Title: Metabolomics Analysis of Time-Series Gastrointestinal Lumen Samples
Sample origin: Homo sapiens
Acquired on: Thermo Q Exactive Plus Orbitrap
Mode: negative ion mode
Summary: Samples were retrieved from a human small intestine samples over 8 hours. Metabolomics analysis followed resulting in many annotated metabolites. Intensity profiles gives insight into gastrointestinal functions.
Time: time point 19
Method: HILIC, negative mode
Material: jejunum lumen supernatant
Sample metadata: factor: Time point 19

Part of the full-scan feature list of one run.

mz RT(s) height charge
102.955 2 1.1e5 -
75.007 2 8.0e4 -
119.945 3 1.5e5 -
101.932 4 1.7e5 -
75.007 4 7.5e4 -
94.923 5 2.9e5 -
119.945 5 1.6e5 -
94.923 5 3.1e5 -
134.893 6 1.2e5 -
132.866 6 4.6e5 -
84.007 6 2.3e5 1
98.937 6 7.3e4 -
132.866 7 4.7e5 -
98.937 7 7.3e4 -
132.866 8 4.6e5 -
102.955 8 1.2e5 -
101.932 8 1.8e5 -
65.013 9 2.4e5 -
75.007 10 7.8e4 -
102.955 10 1.0e5 -
65.013 11 2.8e5 -
96.959 12 1.1e5 -
94.923 12 2.9e5 -
134.893 12 1.2e5 -
116.919 12 1.2e5 -
85.003 13 1.0e5 -
132.866 13 4.5e5 -
134.893 14 1.1e5 -
75.007 14 7.8e4 -
98.937 14 7.7e4 -
144.922 14 4.9e5 -
132.866 15 4.9e5 -
116.919 15 1.2e5 -
102.955 15 1.2e5 -
65.013 16 2.1e5 -
116.927 16 3.7e5 -
101.932 17 1.7e5 -
84.007 17 2.0e5 -
132.866 17 4.5e5 -
65.013 17 2.0e5 -
119.945 17 1.7e5 -
96.958 17 1.4e5 -
85.003 17 1.0e5 -
94.923 18 3.3e5 -
134.893 18 1.1e5 -
75.007 18 8.3e4 -
101.932 18 1.7e5 -
65.013 19 2.7e5 -
132.866 19 4.6e5 -
119.945 19 1.7e5 -
94.923 20 2.9e5 -
102.955 20 1.2e5 -
65.013 21 2.4e5 -
85.003 22 9.8e4 -
113.924 22 5.9e4 -
75.007 22 8.1e4 -
101.932 22 1.9e5 -
119.945 22 1.6e5 -
98.937 22 7.2e4 -
134.893 23 1.1e5 -
112.984 24 4.9e5 -
119.945 24 1.8e5 -
134.893 24 1.2e5 -
98.937 24 7.6e4 -
65.013 25 2.2e5 -
89.023 25 3.0e5 -
132.866 26 4.2e5 -
116.927 26 3.9e5 -
75.007 26 8.3e4 -
134.893 26 1.1e5 -
144.922 27 4.9e5 -
132.866 27 4.2e5 -
84.007 28 1.2e5 -
138.986 28 6.2e4 -
132.866 29 4.4e5 -
119.945 29 1.7e5 -
98.937 29 7.8e4 -
112.984 29 4.9e5 -
121.028 29 6.6e4 -
102.955 30 1.2e5 -
75.007 30 9.1e4 -
119.945 31 1.6e5 -
89.023 31 3.6e5 -
84.007 31 1.9e5 -
134.893 31 1.1e5 -
84.007 32 1.8e5 -
87.007 32 7.1e4 -
65.013 32 2.9e5 -
89.023 33 3.9e5 -
134.893 33 1.1e5 -
119.945 34 1.7e5 -
132.866 34 4.2e5 -
121.028 34 7.3e4 -
98.937 36 8.3e4 -
121.028 36 6.4e4 -
89.023 36 3.6e5 -
84.007 36 2.0e5 -
89.023 39 3.6e5 -
132.866 40 4.1e5 -
121.942 40 6.2e4 -
102.955 40 1.1e5 -
98.937 40 8.0e4 -
138.986 40 6.2e4 -
121.028 40 7.2e4 -
84.007 41 2.1e5 1
119.945 41 1.8e5 -
116.024 41 1.1e5 -
98.937 41 7.8e4 -
84.007 42 2.2e5 -
96.959 42 1.2e5 -
132.866 42 4.0e5 -
65.013 43 2.8e5 -
75.007 43 8.1e4 -
94.923 44 3.0e5 -
101.932 44 2.0e5 -
85.003 44 1.0e5 -
98.937 44 7.3e4 -
132.866 44 4.2e5 -
134.893 44 1.2e5 -
144.922 44 5.1e5 -
89.023 44 3.6e5 -
138.986 44 5.9e4 -
89.023 45 3.5e5 -
112.984 45 5.0e5 -
102.955 45 1.1e5 -
144.922 46 5.0e5 -
89.023 46 3.4e5 -
144.922 47 5.1e5 -
102.955 47 1.2e5 -
89.023 47 3.5e5 -
98.937 47 7.6e4 -
138.986 47 6.1e4 -
85.003 48 1.1e5 -
112.984 48 4.6e5 -
96.958 48 1.6e5 -
132.866 48 3.9e5 -
141.019 48 1.1e5 1
134.893 49 1.2e5 -
118.003 49 9.0e4 -
84.007 49 2.5e5 1
98.937 49 8.0e4 -
121.028 49 7.1e4 -
298.942 49 6.1e4 -
94.923 49 3.1e5 -
109.998 49 7.5e4 -
92.926 50 4.7e5 -
90.008 50 4.4e5 1
134.893 50 1.4e5 -
89.023 50 3.5e5 -
105.959 50 1.1e5 -
132.866 50 4.0e5 -
65.013 51 2.6e5 -
87.002 51 2.8e5 -
98.947 51 4.5e5 -
100.944 51 1.5e5 -
132.866 52 4.0e5 -
121.028 52 6.7e4 -
489.276 52 4.6e5 1
89.023 52 3.5e5 1
89.023 53 3.7e5 1
132.019 53 8.7e4 -
144.922 53 5.1e5 -
203.000 53 7.5e4 1
132.866 54 3.8e5 -
301.997 54 2.5e5 -
65.013 54 2.4e5 -
84.007 54 2.3e5 -
96.958 54 1.3e5 -
94.003 55 4.0e5 1
98.937 55 7.0e4 -
231.032 55 1.2e5 -
98.954 55 7.7e4 -
144.922 56 4.9e5 -
112.984 56 4.9e5 -
101.932 57 2.2e5 -
218.995 57 7.2e4 -
132.866 57 4.5e5 -
116.919 57 1.4e5 -
217.016 57 1.2e5 1
112.984 57 4.8e5 -
89.023 57 3.8e5 -
112.984 58 4.8e5 -
93.008 58 3.0e5 1
144.922 58 5.3e5 -
119.945 58 1.5e5 -
204.980 58 2.8e5 1
101.932 58 2.1e5 -
270.991 58 8.0e4 -
318.978 59 8.2e4 -
362.968 59 6.4e4 -
259.027 59 1.0e5 1
109.028 60 1.1e5 -
473.280 60 1.0e5 1
65.013 60 4.3e5 1
163.024 60 2.6e5 1
84.007 61 2.0e5 -
144.922 61 5.2e5 -
92.926 61 3.6e5 -
89.023 61 3.5e5 -
378.100 61 2.5e5 1
112.984 62 5.4e5 -
104.024 62 4.0e5 1
287.022 62 2.4e5 1
116.024 62 1.9e5 1
206.995 62 1.6e5 -
91.028 62 3.1e5 1
130.039 62 1.8e5 -
118.039 62 7.2e4 -
140.024 62 6.7e4 -
142.039 62 6.5e4 -
230.996 62 6.5e4 -
144.055 62 6.6e4 -
91.028 63 4.4e5 1
116.927 63 4.3e5 -
132.866 63 4.1e5 -
239.128 63 1.5e5 1
134.893 63 1.4e5 -
239.058 63 1.3e5 -
164.045 63 1.1e5 -
242.175 63 9.5e4 1
383.188 63 7.7e4 1
201.021 63 2.5e5 1
138.986 63 8.5e4 -
98.905 63 6.3e4 -
121.039 63 2.2e5 1
245.011 63 1.6e5 1
355.157 63 1.4e5 1
421.225 63 1.4e5 1
212.001 63 8.7e4 -
330.917 63 6.2e4 1
102.955 64 1.2e5 -
223.133 64 1.1e5 1
226.017 64 1.4e5 1
357.182 64 7.5e4 -
367.211 64 6.3e4 1
144.922 64 5.1e5 -
92.926 64 3.1e5 -
116.919 64 9.8e4 -
68.994 64 6.1e4 -
377.069 64 2.1e5 1
224.970 64 1.8e5 -
66.008 64 1.3e5 -
321.209 64 8.1e4 1
101.932 65 2.1e5 -
107.023 65 1.9e5 1
307.194 65 1.4e5 1
351.220 65 7.1e4 -
89.023 65 3.6e5 -
126.903 65 1.3e5 -
135.969 65 1.3e5 -
116.919 65 1.2e5 1
323.221 65 7.2e4 1
244.964 66 8.4e4 -
293.178 66 4.4e5 1
132.866 66 3.6e5 -
239.091 66 2.5e5 1
134.893 66 1.9e5 -
148.075 66 1.6e5 1
116.024 66 1.4e5 -
224.164 66 7.9e4 -
337.204 66 7.7e4 -
167.106 66 7.4e4 -
134.034 66 7.1e4 -
329.113 66 5.4e5 1
365.089 66 1.5e5 1
98.937 66 9.0e4 -
201.065 66 8.1e4 -
349.095 66 5.9e4 -
92.926 67 2.7e5 -
279.162 67 9.1e4 -
295.154 67 8.8e4 1
222.936 67 5.4e5 1
153.018 67 3.0e5 1
109.039 67 1.8e5 1
197.059 67 1.8e5 1
309.173 67 1.1e5 1
136.050 67 6.9e4 -
138.018 68 1.9e5 1
271.027 68 8.2e4 -
95.023 68 1.2e5 -
122.034 68 1.0e5 -
346.111 68 6.1e4 -
287.835 69 3.0e5 1
244.908 69 1.4e5 -
115.933 69 1.3e5 -
106.039 69 1.2e5 -
142.952 69 7.2e4 -
253.143 69 7.0e4 -
158.899 69 2.3e5 1
229.860 69 1.5e5 -
357.136 69 1.1e5 -
155.905 69 1.0e5 -
200.880 69 9.8e4 -
231.860 69 8.8e4 -
182.873 69 8.0e4 -
201.875 69 7.0e4 -
140.935 69 5.8e4 -
409.188 69 5.8e4 1
134.893 70 1.9e5 -
312.171 70 6.8e4 -
92.024 70 1.2e5 -
96.958 70 1.1e5 -
142.912 70 6.4e4 -
92.926 70 2.2e5 -
162.981 70 1.1e5 -
118.991 70 1.0e5 -
186.902 70 7.2e4 -
176.873 70 6.5e4 -
61.987 70 4.5e5 -
155.872 70 3.5e5 -
121.028 70 3.0e5 1
132.866 70 2.5e5 -
84.007 70 1.6e5 -
121.911 70 9.4e4 -
353.199 70 8.4e4 1
192.839 70 6.2e4 -
329.084 70 5.8e4 1
293.175 71 5.5e5 1
171.101 71 2.1e5 1
329.151 71 1.1e5 1
168.040 71 1.1e5 -
144.922 71 5.1e5 -
92.926 71 2.9e5 -
297.152 71 1.7e5 1
203.996 71 1.5e5 -
119.945 71 1.1e5 -
112.984 72 4.6e5 -
89.023 72 3.7e5 -
132.866 72 3.2e5 -
203.000 72 1.3e5 -
87.007 72 7.4e4 -
98.937 72 8.2e4 -
92.926 72 2.9e5 -
94.923 72 2.1e5 -
102.955 72 8.0e4 -
223.100 72 6.8e4 -
211.096 72 4.3e5 1
167.106 72 7.2e4 -
112.984 73 4.5e5 -
132.866 73 3.5e5 -
107.023 73 1.3e5 -
89.023 73 3.4e5 -
213.014 73 2.3e5 1
270.170 73 1.2e5 1
329.105 73 8.6e4 1
375.240 73 3.1e5 1
402.259 73 1.1e5 1
127.013 73 8.8e4 -
153.867 73 7.4e4 -
247.027 73 7.4e4 -
397.223 73 7.2e4 1
116.919 73 1.3e5 -
209.084 74 4.9e5 1
132.866 74 3.7e5 -
315.135 74 1.8e5 1
267.159 74 1.5e5 1
256.154 74 7.9e4 -
144.922 74 5.3e5 -
196.024 74 9.3e4 -
92.926 75 2.9e5 -
197.806 75 6.8e4 -
242.012 75 5.4e5 1
102.955 75 8.9e4 -
98.937 75 8.6e4 -
124.998 76 1.6e5 -
221.080 76 8.7e4 1
261.006 76 7.5e4 -
92.926 76 3.1e5 -
195.068 76 7.2e4 -
169.832 76 5.1e5 -
84.007 76 3.7e5 1
99.043 76 3.3e5 1
171.830 76 2.5e5 -
136.861 76 1.1e5 -
173.827 76 6.1e4 -
160.934 77 1.7e5 -
102.955 77 7.2e4 -
174.963 77 6.8e4 -
142.977 77 6.3e4 -
144.922 77 5.5e5 -
167.835 77 4.3e5 -
233.011 77 1.5e5 1
185.080 77 1.2e5 1
213.878 77 8.0e4 -
257.818 77 7.4e4 -
132.866 77 4.3e5 -
134.863 77 2.9e5 -
101.932 77 2.3e5 1
108.019 77 8.7e4 -
187.132 77 7.5e4 -
255.821 77 6.6e4 -
129.054 78 7.9e4 -
242.012 78 1.6e5 -
140.984 78 8.8e4 -
231.032 78 6.3e4 -
184.862 78 1.2e5 -
645.814 79 1.2e5 -
475.076 79 8.2e4 -
230.011 79 7.2e4 -
344.712 79 6.1e4 -
